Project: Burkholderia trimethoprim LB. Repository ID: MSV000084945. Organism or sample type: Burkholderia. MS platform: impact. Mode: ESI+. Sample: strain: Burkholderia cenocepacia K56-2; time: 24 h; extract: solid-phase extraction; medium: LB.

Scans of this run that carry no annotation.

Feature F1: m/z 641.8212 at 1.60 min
strong (>30%): 314.172 641.820
medium (5-30%): 70.065 217.118 235.119 269.108 315.174 350.209 363.177 380.172 397.168
weak (<5%): 110.071

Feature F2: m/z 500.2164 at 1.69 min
strong (>30%): 291.146
medium (5-30%): 292.149 369.206
weak (<5%): 261.124

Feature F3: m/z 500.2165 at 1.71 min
strong (>30%): 291.145
medium (5-30%): 292.147 369.205
weak (<5%): 123.066 261.123 369.706

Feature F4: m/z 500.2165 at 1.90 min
strong (>30%): 291.145
medium (5-30%): 261.123 292.148 369.205 369.706
weak (<5%): 86.060 123.066 131.081 261.097

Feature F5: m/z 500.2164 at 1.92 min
strong (>30%): 291.145
medium (5-30%): 261.123 292.149 369.205 369.706
weak (<5%): 86.060 261.099

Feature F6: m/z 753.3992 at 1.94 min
strong (>30%): 753.399
medium (5-30%): 86.060 88.076 105.102 113.070 131.082 263.172 350.205 481.225
weak (<5%): 70.064 114.055 244.095 245.162 377.130

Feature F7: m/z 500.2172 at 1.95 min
strong (>30%): 291.145
medium (5-30%): 86.060 261.124 292.148 369.205 369.707
weak (<5%): 131.081 275.114

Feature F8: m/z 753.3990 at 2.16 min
strong (>30%): 753.396
medium (5-30%): 86.060 88.075 105.102 114.055 131.080 263.171 481.224
weak (<5%): 70.065 113.071

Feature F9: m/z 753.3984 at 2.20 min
strong (>30%): 753.398
medium (5-30%): 86.060 88.075 105.102 114.055 131.082 263.173 350.204 481.226
weak (<5%): 70.065 113.070

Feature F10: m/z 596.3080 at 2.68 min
strong (>30%): 215.139 455.213
medium (5-30%): 70.065 216.142 456.216
weak (<5%): 72.081 86.059 131.081 155.082 169.134 247.176 334.207 465.233

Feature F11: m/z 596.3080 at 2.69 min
strong (>30%): 215.139 455.212
medium (5-30%): 70.065 216.142 247.177 334.210 456.217
weak (<5%): 72.080 86.060 169.133 465.231

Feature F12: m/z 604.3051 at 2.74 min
strong (>30%): 215.139 244.129 455.214
medium (5-30%): 70.065 136.076 147.077 169.134 197.128 216.142 227.102 233.129 261.124 456.216 604.304
weak (<5%): 105.102 245.132 360.193 481.226

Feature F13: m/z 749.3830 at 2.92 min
strong (>30%): 737.404 738.407
medium (5-30%): 244.166 247.177 334.209 739.410
weak (<5%): 465.233

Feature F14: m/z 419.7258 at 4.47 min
strong (>30%): 70.065 230.114
medium (5-30%): 127.086 155.082 183.149 213.088 217.134 231.117 245.129 337.224 365.219
weak (<5%): 120.081 133.061 240.171 252.135 366.223 399.204

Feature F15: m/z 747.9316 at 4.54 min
strong (>30%): 229.155 530.299 531.302
medium (5-30%): 70.065 155.081 183.150 211.144 230.158 302.151 308.198 376.224 532.306
weak (<5%): 120.081 127.087 215.140 244.166 399.204

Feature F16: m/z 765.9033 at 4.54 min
strong (>30%): 229.155 530.298
medium (5-30%): 70.065 127.086 155.082 230.115 230.158 244.130 302.150 337.224 365.219 376.223 531.302 594.325
weak (<5%): 120.081 183.149 245.128 532.304

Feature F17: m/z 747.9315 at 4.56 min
strong (>30%): 229.155 530.299
medium (5-30%): 70.065 127.087 155.082 183.150 211.145 230.159 302.151 308.198 376.225 531.302
weak (<5%): 120.081 215.140 245.129 532.303

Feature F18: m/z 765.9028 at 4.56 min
strong (>30%): 229.155 530.299
medium (5-30%): 70.065 127.087 155.081 230.114 230.159 244.129 245.128 302.150 337.224 365.219 376.225 531.302 594.326
weak (<5%): 120.081 183.149 532.305

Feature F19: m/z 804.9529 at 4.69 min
strong (>30%): 229.155 530.299
medium (5-30%): 155.082 230.159 302.151 376.225 531.302 532.304
weak (<5%): 70.065 127.086 274.156 308.197 638.354

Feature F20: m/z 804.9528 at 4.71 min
strong (>30%): 229.155 530.299
medium (5-30%): 155.082 230.158 302.151 531.301
weak (<5%): 127.087 308.197 376.224 532.302 638.354

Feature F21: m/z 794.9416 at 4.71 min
strong (>30%): 229.155 530.298
medium (5-30%): 155.082 230.158 302.151 376.224 531.302
weak (<5%): 70.065 127.087 532.304

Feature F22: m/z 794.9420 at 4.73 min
strong (>30%): 229.155 530.298
medium (5-30%): 155.082 230.158 302.150 376.224 531.301
weak (<5%): 127.086 532.305

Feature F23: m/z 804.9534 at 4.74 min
strong (>30%): 229.155 530.298
medium (5-30%): 155.082 230.158 302.151 376.224 531.301
weak (<5%): 70.065 120.081 127.087 308.198 532.307

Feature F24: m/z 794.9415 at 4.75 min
strong (>30%): 229.155 530.298
medium (5-30%): 155.082 230.158 302.150 376.225 531.302
weak (<5%): 127.087 532.304

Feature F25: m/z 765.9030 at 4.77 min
strong (>30%): 229.155 530.299
medium (5-30%): 155.082 230.114 230.158 302.151 337.225 365.220 376.224 531.302 532.305 594.326
weak (<5%): 70.065 120.081 127.087 274.157 399.204 595.329

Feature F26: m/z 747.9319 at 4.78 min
strong (>30%): 229.155 530.298
medium (5-30%): 70.065 155.082 183.150 211.144 230.158 244.166 263.140 302.151 376.224 531.301
weak (<5%): 127.087 215.139 308.198 326.173 489.237 532.305

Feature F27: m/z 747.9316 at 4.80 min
strong (>30%): 229.155 530.299
medium (5-30%): 70.065 127.087 155.082 183.150 211.144 230.158 244.166 263.140 302.151 308.198 376.223 531.302
weak (<5%): 215.140 326.172 489.236 532.305

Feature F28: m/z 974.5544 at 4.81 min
strong (>30%): 229.155 530.299
medium (5-30%): 155.082 230.158 302.151 376.224 531.302 532.305
weak (<5%): 852.483

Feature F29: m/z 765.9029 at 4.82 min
strong (>30%): 229.155 530.298
medium (5-30%): 127.087 155.082 230.114 230.159 302.151 337.224 365.219 376.224 531.301 594.327
weak (<5%): 70.065 120.081 399.204 532.304

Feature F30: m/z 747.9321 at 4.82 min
strong (>30%): 229.155 530.299
medium (5-30%): 70.065 127.086 155.081 183.150 211.144 230.158 244.166 263.140 302.150 308.198 376.225 531.302
weak (<5%): 261.124 326.172 489.238 532.305

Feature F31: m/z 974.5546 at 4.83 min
strong (>30%): 229.155 530.299 531.302
medium (5-30%): 155.082 230.159 302.152 376.224
weak (<5%): 399.203 532.303 852.484

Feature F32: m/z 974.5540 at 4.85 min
strong (>30%): 229.155 530.299
medium (5-30%): 155.082 230.159 302.151 376.224 531.302 532.305
weak (<5%): 852.485

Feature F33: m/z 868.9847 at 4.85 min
strong (>30%): 229.155 530.299
medium (5-30%): 155.082 230.158 302.151 376.224 531.302 532.306 852.484
weak (<5%): 70.065 127.086

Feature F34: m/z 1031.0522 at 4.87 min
strong (>30%): 229.155 530.299 1001.512 1002.514
medium (5-30%): 155.082 230.158 302.151 376.225 531.302 532.306 1003.514
weak (<5%): 1004.519

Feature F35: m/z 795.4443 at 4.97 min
strong (>30%): 229.155 530.298
medium (5-30%): 155.082 230.158 302.150 376.225 531.301 792.419
weak (<5%): 70.064 127.087 532.303

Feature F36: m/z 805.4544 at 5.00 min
strong (>30%): 229.155 530.298
medium (5-30%): 155.082 230.158 302.151 376.226 531.301
weak (<5%): 70.065 120.080 127.087 215.139 308.197 532.305 638.353

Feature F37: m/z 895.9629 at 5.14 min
strong (>30%): 383.230 790.414 791.417
medium (5-30%): 229.155 261.124 275.198 286.177 326.208 337.225 365.219 384.233 594.326 792.419 892.464 892.532 893.470 893.532
weak (<5%): 230.114

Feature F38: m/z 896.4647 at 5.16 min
strong (>30%): 383.230 790.415 791.418
medium (5-30%): 229.155 230.114 233.129 261.124 275.198 286.177 337.224 365.219 384.234 530.299 594.327 792.421 893.468
weak (<5%): 893.534 894.473

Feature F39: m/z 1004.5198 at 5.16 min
strong (>30%): 337.224 365.219 594.326 1001.513 1002.516
medium (5-30%): 183.149 230.114 233.129 252.135 261.124 338.227 366.222 577.300 595.329 744.411 772.406 773.409 1004.521

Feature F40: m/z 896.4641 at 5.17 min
strong (>30%): 383.230 790.414 791.417
medium (5-30%): 229.155 230.113 261.124 275.198 286.177 337.225 365.220 384.233 530.299 594.326 792.420 893.469
weak (<5%): 233.129 408.192 595.330

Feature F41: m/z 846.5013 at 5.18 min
strong (>30%): 275.197
medium (5-30%): 131.081 149.093 276.200 440.252
weak (<5%): 114.055 116.070

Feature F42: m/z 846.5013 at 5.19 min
strong (>30%): 275.197
medium (5-30%): 131.082 149.093 276.201 440.252
weak (<5%): 114.055 215.139

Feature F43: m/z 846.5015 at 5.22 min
strong (>30%): 275.197
medium (5-30%): 131.082 276.201 440.252
weak (<5%): 149.092 215.139

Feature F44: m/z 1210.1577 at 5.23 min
strong (>30%): 1001.512 1002.514
medium (5-30%): 1003.516
weak (<5%): 594.327 1004.522

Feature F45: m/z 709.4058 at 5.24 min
strong (>30%): 215.139 566.331
medium (5-30%): 70.065 216.142 316.187 340.163 453.246 567.334 709.406
weak (<5%): 101.071 230.114 332.196 391.234 538.336 545.295 602.340 700.402 700.902

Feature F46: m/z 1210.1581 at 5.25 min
strong (>30%): 1001.510 1002.513
medium (5-30%): 1003.516
weak (<5%): 594.326 1004.521

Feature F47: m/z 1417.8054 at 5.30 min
strong (>30%): 1417.809
weak (<5%): 790.418 852.485 853.489 1001.512 1002.512 1203.676

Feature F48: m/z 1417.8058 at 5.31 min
strong (>30%): 1417.810
weak (<5%): 790.416 852.485 853.492 1001.512

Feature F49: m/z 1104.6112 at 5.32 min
strong (>30%): 790.416 791.419 1102.560
medium (5-30%): 383.230 695.375 792.422
weak (<5%): 384.234

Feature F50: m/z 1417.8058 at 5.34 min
strong (>30%): 1417.808
weak (<5%): 790.415 852.484 853.487

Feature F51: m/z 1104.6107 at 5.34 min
strong (>30%): 790.415 791.419 1102.560
medium (5-30%): 383.230 695.376 792.421
weak (<5%): 229.156 772.403

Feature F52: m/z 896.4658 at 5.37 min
strong (>30%): 383.230 790.415 791.418
medium (5-30%): 229.155 230.114 261.124 286.178 337.223 365.219 384.234 530.300 594.328 792.420
weak (<5%): 120.081 233.129 408.192

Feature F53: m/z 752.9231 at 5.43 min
strong (>30%): 215.140 296.198 360.193
medium (5-30%): 70.065 169.135 197.129 263.140 340.164 361.197 367.272 395.267 653.364 654.367 752.924
weak (<5%): 216.143 226.119 453.250 492.318

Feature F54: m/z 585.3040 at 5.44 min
strong (>30%): 70.065 230.114
medium (5-30%): 155.082 169.098 183.150 211.144 213.088 231.116 244.130 337.226 585.307
weak (<5%): 86.097 133.061 217.135 229.155 244.164 245.131 576.284

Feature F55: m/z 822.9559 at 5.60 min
strong (>30%): 229.155 360.193 383.231 790.414 791.416
medium (5-30%): 155.083 233.130 261.124 263.140 286.177 298.177 326.209 361.197 384.233 397.247 496.316 552.377 792.419

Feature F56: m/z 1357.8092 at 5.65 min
strong (>30%): 1357.812
medium (5-30%): 790.417 1145.697 1146.700
weak (<5%): 213.124 360.193 552.377 607.383 751.440 791.417 1046.626 1047.630 1147.699

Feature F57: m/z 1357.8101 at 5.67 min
strong (>30%): 1357.813
medium (5-30%): 790.414 1145.695 1146.697
weak (<5%): 213.123 360.194 607.382 751.433 791.415 1046.628 1147.701

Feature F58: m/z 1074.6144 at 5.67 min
strong (>30%): 790.415 791.416
medium (5-30%): 229.156 383.231 384.233 552.377 792.421
weak (<5%): 360.194

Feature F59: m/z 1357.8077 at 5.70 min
strong (>30%): 1357.814
medium (5-30%): 790.417 1145.697 1146.697
weak (<5%): 213.124 360.192 607.384 751.436 791.422 1046.628 1047.635 1147.701

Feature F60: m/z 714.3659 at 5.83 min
strong (>30%): 244.130
medium (5-30%): 70.065 147.077 229.155 245.133 337.224 712.420 714.366
weak (<5%): 86.096 130.050 183.150 211.145 227.104 365.219
